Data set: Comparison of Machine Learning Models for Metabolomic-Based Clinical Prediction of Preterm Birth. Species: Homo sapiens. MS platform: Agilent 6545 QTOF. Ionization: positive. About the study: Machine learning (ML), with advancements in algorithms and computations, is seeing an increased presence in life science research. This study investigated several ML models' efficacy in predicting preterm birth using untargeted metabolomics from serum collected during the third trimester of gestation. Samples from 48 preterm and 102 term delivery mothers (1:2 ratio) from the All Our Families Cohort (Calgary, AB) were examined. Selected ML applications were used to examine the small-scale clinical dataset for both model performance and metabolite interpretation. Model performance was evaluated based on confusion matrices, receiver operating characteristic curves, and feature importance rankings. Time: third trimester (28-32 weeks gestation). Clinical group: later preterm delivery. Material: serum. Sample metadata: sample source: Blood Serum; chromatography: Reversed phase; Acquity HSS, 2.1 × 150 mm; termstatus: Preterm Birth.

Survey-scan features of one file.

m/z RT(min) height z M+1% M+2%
157.083 0.73 8.3e2 - - -
149.953 0.75 7.5e2 - - -
105.003 0.75 3.8e3 1 11 17
128.019 0.75 1.1e3 - - -
77.008 0.75 8.9e2 - - -
74.032 0.75 8.4e2 - - -
68.982 0.75 7.5e2 - - -
110.008 0.76 2.5e3 1 16 13
74.531 0.76 9.1e2 - - -
295.149 0.76 8.6e2 - - -
116.070 0.76 7.5e2 - - -
161.128 0.77 7.3e2 - - -
133.097 0.77 6.9e2 - - -
156.077 0.77 1.0e3 - - -
310.186 0.78 1.1e3 - - -
204.957 0.78 9.1e2 - - -
170.092 0.78 2.4e3 - - -
169.095 0.78 1.5e3 - - -
272.944 0.78 8.6e2 - - -
331.146 0.78 7.2e2 - - -
220.934 0.78 7.0e2 - - -
340.931 0.78 5.8e2 - - -
288.921 0.79 9.4e2 - - -
189.160 0.80 4.1e3 1 10 -
212.040 0.80 6.2e2 - - -
259.064 0.80 6.9e2 - - -
205.154 0.80 5.3e2 - - -
287.070 0.81 6.3e2 - - -
177.061 0.81 6.9e2 - - -
600.881 0.81 5.6e2 - - -
327.051 0.82 2.0e3 - - -
378.899 0.82 8.5e2 - - -
353.128 0.82 6.0e2 - - -
242.925 0.82 3.6e3 - - -
906.823 0.82 2.8e3 - - -
974.810 0.82 1.8e3 - - -
736.855 0.82 9.9e2 - - -
668.867 0.82 9.0e2 - - -
804.842 0.82 7.1e2 - - -
448.178 0.83 1.8e3 - - -
446.886 0.83 9.5e2 - - -
221.018 0.83 2.5e3 - - -
454.202 0.83 1.1e3 - - -
298.064 0.83 5.9e2 - - -
310.912 0.83 5.4e2 - - -
488.871 0.84 2.4e3 - - -
556.858 0.84 1.8e3 - - -
692.833 0.84 1.6e3 - - -
624.845 0.84 1.5e3 - - -
605.181 0.84 3.3e3 - - -
420.884 0.84 3.1e3 - - -
352.896 0.84 3.0e3 - - -
284.909 0.84 9.7e2 - - -
232.896 0.84 8.9e2 - - -
552.040 0.84 8.2e2 - - -
354.894 0.84 7.4e2 - - -
553.167 0.84 6.0e2 - - -
410.855 0.85 1.3e3 - - -
342.868 0.85 8.1e2 - - -
412.852 0.85 7.3e2 - - -
344.865 0.85 5.6e2 - - -
484.053 0.86 2.0e3 - - -
400.825 0.86 5.8e2 - - -
402.823 0.86 5.2e2 - - -
208.891 0.86 8.7e2 - - -
364.052 0.86 7.1e2 - - -
206.894 0.87 1.6e3 - - -
274.880 0.87 5.2e2 - - -
264.852 0.88 6.0e2 - - -
287.244 0.89 1.0e3 - - -
249.107 0.89 1.2e3 - - -
316.110 0.89 5.4e2 - - -
60.080 0.89 5.3e2 - - -
383.115 0.91 2.0e3 - - -
82.945 0.91 8.7e2 - - -
316.775 0.91 7.2e2 - - -
370.740 0.91 5.8e2 - - -
254.824 0.91 1.8e3 - - -
219.027 0.91 1.0e3 - - -
129.102 0.91 9.9e2 - - -
430.695 0.91 7.7e2 - - -
299.243 0.91 6.3e2 - - -
189.134 0.91 5.5e2 - - -
80.947 0.92 3.3e3 - - -
256.821 0.92 2.8e3 - - -
258.817 0.92 1.2e3 - - -
152.022 0.92 1.0e3 - - -
372.737 0.92 1.0e3 - - -
96.922 0.92 7.3e2 - - -
60.055 0.92 6.1e2 - - -
156.042 0.92 5.8e2 - - -
154.058 0.92 1.2e3 - - -
94.065 0.92 1.1e3 - - -
314.778 0.92 1.0e3 - - -
374.733 0.92 7.9e2 - - -
432.692 0.92 7.8e2 - - -
312.781 0.92 6.1e2 - - -
196.865 0.93 1.5e3 - - -
198.863 0.93 1.3e3 - - -
376.927 0.93 6.9e2 - - -
261.011 0.94 9.9e2 - - -
320.966 0.94 6.0e2 - - -
340.047 0.95 1.2e3 - - -
318.968 0.95 9.1e2 - - -
396.008 0.95 8.3e2 - - -
378.924 0.95 5.7e2 - - -
134.118 0.96 1.5e3 - - -
156.138 0.96 1.4e3 - - -
215.141 0.96 1.4e3 - - -
143.117 0.96 1.2e3 - - -
123.092 0.96 1.1e3 - - -
365.300 0.96 1.0e3 - - -
110.060 0.96 5.2e2 - - -
136.112 0.96 1.1e3 - - -
100.112 0.96 7.4e2 - - -
116.106 0.96 5.9e2 - - -
246.206 0.96 5.7e2 - - -
338.050 0.97 4.0e3 - - -
276.216 0.97 3.0e3 1 15 -
102.091 0.97 2.4e3 - - -
302.129 0.97 2.1e3 - - -
172.133 0.97 1.7e3 - - -
270.957 0.97 1.2e3 - - -
218.175 0.97 9.0e2 - - -
208.154 0.97 8.2e2 - - -
215.175 0.97 7.5e2 - - -
234.169 0.97 5.6e2 - - -
180.101 0.97 2.1e3 - - -
203.140 0.97 1.9e3 - - -
191.040 0.97 1.1e3 - - -
395.302 0.97 5.3e2 - - -
241.155 0.98 2.7e3 - - -
169.058 0.98 1.1e3 - - -
217.154 0.98 6.8e2 - - -
102.127 0.98 1.4e3 - - -
291.104 0.98 8.3e2 - - -
176.128 0.98 7.5e2 - - -
204.124 0.98 5.5e2 - - -
137.071 0.99 1.4e3 - - -
204.056 0.99 1.2e3 - - -
224.127 0.99 5.5e2 - - -
168.077 0.99 5.2e2 - - -
205.067 0.99 5.1e2 - - -
159.028 0.99 6.7e2 - - -
98.097 0.99 6.0e2 - - -
269.185 0.99 5.6e2 - - -
147.076 1.00 1.9e3 - - -
160.036 1.00 1.7e3 - - -
249.156 1.00 5.2e2 - - -
170.092 1.01 1.0e3 - - -
190.143 1.01 1.0e3 - - -
213.123 1.01 4.1e3 - - -
141.066 1.01 2.7e3 - - -
214.072 1.01 2.1e3 - - -
158.118 1.01 1.8e3 - - -
146.092 1.01 1.1e3 - - -
208.094 1.01 5.3e2 - - -
245.099 1.02 3.0e3 - - -
263.109 1.02 1.2e3 - - -
240.084 1.02 8.8e2 - - -
190.108 1.02 8.7e2 - - -
282.119 1.02 7.2e2 - - -
289.089 1.02 6.0e2 - - -
196.096 1.02 5.3e2 - - -
182.081 1.02 2.0e3 - - -
208.069 1.02 1.5e3 - - -
120.065 1.02 1.2e3 - - -
188.128 1.02 1.1e3 - - -
172.040 1.02 7.2e2 - - -
187.109 1.02 5.7e2 - - -
130.050 1.03 3.7e3 - - -
119.090 1.03 2.7e3 - - -
202.108 1.03 1.1e3 1 25 -
176.102 1.03 6.1e2 - - -
142.047 1.03 5.4e2 - - -
186.112 1.03 1.4e3 - - -
260.113 1.03 1.2e3 - - -
128.070 1.03 9.6e2 - - -
212.089 1.03 9.3e2 - - -
204.125 1.03 6.8e2 - - -
154.085 1.03 5.8e2 - - -
228.084 1.03 5.4e2 - - -
150.058 1.04 2.6e3 - - -
127.047 1.04 2.4e3 - - -
148.097 1.04 2.0e3 - - -
198.074 1.04 1.2e3 - - -
216.098 1.04 1.1e3 - - -
205.048 1.04 9.7e2 - - -
217.119 1.04 5.9e2 - - -
72.081 1.04 3.4e3 - - -
262.128 1.04 1.2e3 - - -
70.065 1.04 1.1e3 - - -
172.096 1.04 6.1e2 - - -
139.057 1.04 5.3e2 - - -
261.094 1.04 5.1e2 - - -
233.063 1.05 2.3e3 - - -
170.081 1.05 9.5e2 - - -
143.031 1.05 6.5e2 - - -
184.057 1.05 6.4e2 - - -
232.118 1.05 6.4e2 - - -
142.086 1.05 5.6e2 - - -
220.118 1.05 5.6e2 - - -
218.102 1.05 1.7e3 - - -
229.119 1.05 1.4e3 - - -
188.092 1.05 9.8e2 - - -
167.090 1.05 6.7e2 - - -
140.031 1.05 5.2e2 - - -
231.084 1.06 9.6e2 - - -
213.036 1.06 6.7e2 - - -
133.032 1.06 5.7e2 - - -
175.047 1.07 1.9e3 - - -
160.098 1.07 6.8e2 - - -
192.087 1.07 6.3e2 - - -
193.097 1.07 5.9e2 - - -
129.066 1.07 1.1e3 - - -
133.079 1.08 1.4e3 - - -
90.055 1.08 7.0e2 - - -
158.042 1.08 5.4e2 - - -
294.154 1.09 9.4e2 - - -
117.074 1.10 1.9e3 - - -
127.072 1.10 9.3e2 - - -
187.058 1.11 2.5e3 - - -
100.075 1.12 7.0e2 - - -
86.096 1.12 2.0e3 - - -
154.048 1.12 1.9e3 - - -
223.048 1.14 9.1e2 - - -
229.067 1.14 2.4e3 - - -
153.065 1.14 2.3e3 - - -
261.022 1.14 1.4e3 - - -
215.053 1.15 1.9e3 - - -
89.070 1.15 9.1e2 - - -
90.091 1.15 8.5e2 - - -
98.984 1.16 7.6e2 - - -
321.016 1.16 7.0e2 - - -
350.083 1.17 1.0e3 - - -
164.920 1.17 8.8e2 - - -
131.929 1.17 8.5e2 - - -
202.060 1.18 7.8e2 - - -
182.951 1.18 6.1e2 - - -
156.036 1.18 1.5e3 - - -
238.013 1.19 1.8e3 - - -
113.030 1.19 8.5e2 - - -
209.060 1.20 1.6e3 - - -
188.000 1.20 9.7e2 - - -
104.039 1.20 9.3e2 - - -
75.010 1.21 1.4e3 - - -
94.017 1.21 5.3e2 - - -
112.530 1.22 2.6e3 - - -
192.979 1.22 2.4e3 - - -
158.044 1.22 1.9e3 - - -
85.498 1.22 6.6e2 - - -
112.991 1.22 6.6e2 - - -
146.974 1.22 6.0e2 - - -
286.044 1.22 5.2e2 - - -
269.054 1.23 3.6e3 - - -
66.004 1.23 2.2e3 - - -
103.023 1.23 2.2e3 - - -
94.504 1.23 1.9e3 - - -
136.048 1.23 1.3e3 - - -
120.014 1.23 5.4e2 - - -
113.963 1.23 3.3e3 - - -
191.053 1.23 1.5e3 - - -
215.069 1.23 1.1e3 - - -
114.025 1.23 8.6e2 - - -
81.009 1.23 7.6e2 - - -
193.997 1.23 6.0e2 - - -
89.507 1.24 1.9e3 - - -
61.007 1.24 1.6e3 - - -
135.003 1.25 3.1e3 - - -
173.078 1.25 1.8e3 - - -
196.042 1.25 1.3e3 - - -
229.118 1.25 1.2e3 - - -
149.046 1.25 1.0e3 - - -
214.141 1.25 7.9e2 - - -
313.080 1.25 7.4e2 - - -
199.115 1.25 3.4e3 - - -
160.133 1.25 3.1e3 - - -
263.109 1.25 2.2e3 1 18 -
302.120 1.25 2.2e3 1 15 -
299.029 1.25 1.9e3 - - -
199.083 1.25 1.8e3 - - -
221.032 1.25 1.7e3 - - -
146.092 1.25 9.7e2 - - -
217.067 1.25 9.5e2 - - -
391.076 1.25 8.7e2 - - -
315.001 1.25 7.6e2 - - -
337.145 1.25 5.8e2 - - -
303.030 1.25 5.2e2 - - -
198.074 1.26 3.1e3 - - -
148.096 1.26 1.7e3 - - -
284.169 1.26 1.6e3 - - -
167.091 1.26 8.8e2 - - -
244.121 1.26 8.0e2 - - -
267.058 1.26 7.9e2 - - -
287.650 1.26 7.2e2 2 40 -
247.078 1.26 6.5e2 - - -
184.057 1.26 6.3e2 - - -
126.066 1.26 6.0e2 - - -
187.108 1.26 5.9e2 - - -
142.086 1.26 5.7e2 - - -
310.144 1.26 5.2e2 - - -
203.104 1.26 5.1e2 - - -
91.054 1.26 4.2e3 - - -
144.102 1.26 3.6e3 - - -
104.053 1.26 3.1e3 - - -
156.077 1.26 3.0e3 - - -
190.107 1.26 2.9e3 1 13 -
216.097 1.26 2.2e3 - - -
193.097 1.26 2.2e3 - - -
102.091 1.26 2.1e3 - - -
204.063 1.26 1.6e3 - - -
153.040 1.26 1.4e3 - - -
184.095 1.26 1.3e3 - - -
186.112 1.26 1.3e3 - - -
160.107 1.26 1.3e3 - - -
203.139 1.26 1.1e3 - - -
293.242 1.26 1.1e3 - - -
113.034 1.26 1.1e3 - - -
337.062 1.26 1.1e3 - - -
215.139 1.26 1.0e3 - - -
152.031 1.26 1.0e3 - - -
326.122 1.26 9.7e2 - - -
395.302 1.26 9.3e2 - - -
259.128 1.26 9.2e2 - - -
348.163 1.26 9.1e2 - - -
134.117 1.26 9.0e2 - - -
359.045 1.26 8.5e2 - - -
254.124 1.26 7.9e2 - - -
219.098 1.26 7.9e2 - - -
200.164 1.26 7.5e2 - - -
174.992 1.26 6.6e2 - - -
234.132 1.26 6.2e2 - - -
230.113 1.26 6.1e2 - - -
287.134 1.26 5.3e2 - - -
388.228 1.26 5.3e2 - - -
204.159 1.26 5.2e2 - - -
95.049 1.27 4.0e3 - - -
172.133 1.27 3.9e3 1 13 -
208.154 1.27 3.8e3 1 9 -
344.133 1.27 3.3e3 1 14 -
218.102 1.27 2.2e3 - - -
190.143 1.27 2.1e3 - - -
312.110 1.27 1.8e3 - - -
318.118 1.27 1.7e3 - - -
215.175 1.27 1.6e3 - - -
176.091 1.27 1.4e3 - - -
191.019 1.27 1.4e3 - - -
311.195 1.27 1.2e3 - - -
260.112 1.27 1.1e3 - - -
232.117 1.27 1.1e3 - - -
128.070 1.27 9.6e2 - - -
216.122 1.27 9.3e2 - - -
96.044 1.27 9.3e2 - - -
171.149 1.27 8.7e2 - - -
260.159 1.27 7.9e2 - - -
467.056 1.27 7.2e2 - - -
110.070 1.27 7.0e2 - - -
146.117 1.27 6.8e2 - - -
56.049 1.27 6.6e2 - - -
214.107 1.27 6.6e2 - - -
234.098 1.27 6.2e2 - - -
200.099 1.27 6.1e2 - - -
299.195 1.27 6.1e2 - - -
328.222 1.27 6.0e2 - - -
248.112 1.27 6.0e2 - - -
210.112 1.27 5.9e2 - - -
116.106 1.27 5.9e2 - - -
149.080 1.27 5.7e2 - - -
293.170 1.27 5.4e2 - - -
100.075 1.28 1.3e3 - - -
179.118 1.28 9.1e2 - - -
236.999 1.28 7.6e2 - - -
194.618 1.28 6.3e2 - - -
156.102 1.28 6.1e2 - - -
318.079 1.28 5.9e2 - - -
339.139 1.28 5.9e2 - - -
172.096 1.28 5.7e2 - - -
84.044 1.28 5.6e2 - - -
275.123 1.28 5.2e2 - - -
216.159 1.28 3.7e3 - - -
180.101 1.28 3.6e3 1 16 -
188.128 1.28 2.6e3 - - -
138.091 1.28 1.7e3 - - -
198.112 1.28 1.6e3 - - -
153.065 1.28 1.6e3 - - -
143.031 1.28 1.5e3 - - -
186.149 1.28 1.4e3 - - -
125.071 1.28 1.3e3 - - -
124.086 1.28 1.2e3 - - -
218.174 1.28 1.1e3 - - -
166.085 1.28 1.1e3 - - -
110.059 1.28 8.8e2 - - -
98.096 1.28 7.1e2 - - -
204.129 1.28 6.6e2 - - -
111.054 1.28 5.2e2 - - -
124.076 1.29 2.6e3 - - -
316.136 1.29 9.7e2 - - -
89.070 1.29 2.6e3 - - -
126.053 1.29 5.9e2 - - -
188.092 1.29 5.3e2 - - -
